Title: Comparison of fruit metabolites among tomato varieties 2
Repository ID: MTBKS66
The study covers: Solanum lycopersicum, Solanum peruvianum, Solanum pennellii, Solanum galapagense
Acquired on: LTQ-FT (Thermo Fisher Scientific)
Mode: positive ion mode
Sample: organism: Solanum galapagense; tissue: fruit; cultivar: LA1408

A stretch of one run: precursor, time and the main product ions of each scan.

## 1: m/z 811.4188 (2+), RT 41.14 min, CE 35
mass <- c(666.243, 666.914, 680.231, 680.971, 722.775, 723.494, 728.057, 736.722, 737.424, 788.527, 793.247, 793.992, 802.039, 995.491, 1065.540, 1066.507, 1164.516, 1165.480, 1166.494, 1221.583, 1222.599, 1223.499)
I <- c(0.12, 0.03, 0.53, 0.16, 0.15, 0.06, 0.08, 1.00, 0.46, 0.24, 0.06, 0.07, 0.05, 0.05, 0.05, 0.09, 0.10, 0.20, 0.07, 0.04, 0.08, 0.03)

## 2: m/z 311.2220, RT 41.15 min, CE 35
mass <- c(177.110, 179.062, 203.219, 204.108, 205.049, 205.996, 209.210, 210.157, 211.245, 245.137, 246.028, 247.105, 248.184, 249.137, 265.304, 267.986, 268.910, 269.905, 275.264, 282.958, 284.072, 293.162)
I <- c(0.07, 0.02, 0.03, 0.15, 0.04, 0.04, 0.04, 0.04, 0.05, 0.11, 0.39, 0.25, 0.17, 0.03, 0.02, 0.02, 0.09, 0.15, 0.09, 0.33, 0.53, 1.00)

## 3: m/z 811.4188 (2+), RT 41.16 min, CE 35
mass <- c(439.337, 666.189, 666.846, 680.206, 681.015, 722.988, 727.710, 728.518, 736.761, 737.467, 788.498, 789.485, 793.679, 802.140, 1065.490, 1066.544, 1067.503, 1164.538, 1165.530, 1166.636, 1222.534, 1223.493)
I <- c(0.03, 0.11, 0.05, 0.49, 0.16, 0.17, 0.05, 0.04, 1.00, 0.33, 0.25, 0.04, 0.12, 0.04, 0.06, 0.06, 0.04, 0.08, 0.20, 0.06, 0.07, 0.04)

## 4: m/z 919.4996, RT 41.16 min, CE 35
mass <- c(302.896, 343.959, 384.374, 396.459, 465.090, 582.378, 588.454, 595.251, 631.214, 637.060, 665.011, 736.865, 738.313, 739.350, 756.805, 806.354, 822.726, 823.613, 900.770, 901.982)
I <- c(0.38, 0.60, 0.14, 0.18, 0.59, 0.57, 0.54, 0.36, 0.17, 0.32, 0.10, 0.37, 0.20, 0.15, 0.34, 0.28, 0.56, 0.17, 0.71, 1.00)

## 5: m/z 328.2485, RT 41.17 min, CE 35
mass <- c(112.137, 130.149, 136.981, 141.026, 148.045, 156.138, 176.097, 213.083, 226.046, 227.061, 250.990, 252.086, 274.228, 282.177, 283.942, 285.090, 286.230, 293.216, 310.176, 311.069, 316.287, 319.876)
I <- c(0.02, 0.07, 0.04, 0.03, 0.02, 0.03, 0.03, 0.04, 0.03, 0.02, 0.03, 0.08, 0.02, 0.09, 0.33, 0.06, 0.03, 0.03, 1.00, 0.06, 0.04, 0.02)

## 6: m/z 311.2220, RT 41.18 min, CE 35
mass <- c(177.129, 179.097, 182.116, 203.038, 204.064, 205.060, 206.101, 210.192, 211.164, 227.033, 245.260, 246.157, 247.066, 248.045, 249.067, 267.874, 269.019, 269.985, 282.206, 283.055, 284.006, 293.113)
I <- c(0.09, 0.05, 0.03, 0.04, 0.29, 0.08, 0.08, 0.09, 0.08, 0.05, 0.15, 0.69, 0.32, 0.40, 0.04, 0.04, 0.16, 0.36, 0.06, 0.44, 1.00, 0.19)

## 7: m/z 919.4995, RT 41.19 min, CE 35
mass <- c(303.234, 466.212, 530.356, 565.252, 570.832, 598.917, 609.301, 623.562, 639.165, 659.654, 711.617, 738.395, 740.358, 757.571, 810.376, 818.599, 821.383, 828.948, 870.672, 872.411, 900.779, 901.657)
I <- c(0.12, 0.18, 0.27, 0.35, 0.81, 0.74, 1.00, 0.49, 0.10, 0.76, 0.14, 0.14, 0.17, 0.15, 0.41, 0.21, 0.55, 0.25, 0.48, 0.10, 0.57, 0.46)

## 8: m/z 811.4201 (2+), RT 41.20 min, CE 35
mass <- c(308.250, 666.248, 667.175, 680.196, 680.982, 722.780, 723.506, 728.049, 736.782, 737.517, 788.653, 793.545, 802.086, 995.570, 1065.509, 1066.449, 1164.446, 1165.491, 1166.432, 1221.547, 1222.539, 1223.559)
I <- c(0.03, 0.16, 0.04, 0.40, 0.20, 0.11, 0.05, 0.06, 1.00, 0.35, 0.23, 0.12, 0.05, 0.04, 0.05, 0.07, 0.11, 0.22, 0.07, 0.03, 0.08, 0.03)

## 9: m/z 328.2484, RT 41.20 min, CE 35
mass <- c(129.082, 142.174, 143.069, 174.944, 209.978, 233.173, 245.268, 249.262, 250.208, 252.045, 258.151, 268.094, 273.182, 279.161, 282.261, 284.005, 285.084, 286.759, 300.197, 310.285, 311.312, 318.961)
I <- c(0.04, 0.06, 0.04, 0.03, 0.02, 0.03, 0.05, 0.07, 0.08, 0.09, 0.02, 0.03, 0.04, 0.04, 0.09, 0.73, 0.06, 0.06, 0.06, 1.00, 0.09, 0.03)

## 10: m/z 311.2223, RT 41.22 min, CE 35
mass <- c(129.124, 177.030, 178.143, 182.134, 202.994, 204.077, 205.010, 206.062, 209.121, 210.132, 211.135, 226.984, 245.044, 246.094, 247.076, 248.086, 249.181, 268.913, 270.049, 282.932, 283.997, 293.210)
I <- c(0.05, 0.11, 0.04, 0.05, 0.04, 0.25, 0.07, 0.12, 0.06, 0.14, 0.10, 0.05, 0.14, 0.79, 0.40, 0.45, 0.07, 0.12, 0.32, 0.67, 1.00, 0.20)

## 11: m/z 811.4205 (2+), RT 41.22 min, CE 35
mass <- c(666.438, 679.895, 680.528, 681.481, 723.056, 727.781, 728.519, 736.906, 737.856, 788.462, 793.686, 802.169, 994.511, 995.450, 1065.468, 1066.495, 1164.737, 1165.584, 1166.607, 1221.557, 1222.524, 1223.598)
I <- c(0.12, 0.12, 0.38, 0.02, 0.10, 0.03, 0.03, 1.00, 0.04, 0.14, 0.07, 0.03, 0.02, 0.04, 0.04, 0.05, 0.08, 0.10, 0.05, 0.04, 0.06, 0.03)

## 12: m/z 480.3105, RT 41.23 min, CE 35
mass <- c(265.237, 339.350, 351.274, 398.817, 419.117, 462.172)
I <- c(0.01, 0.80, 0.02, 0.02, 0.09, 1.00)
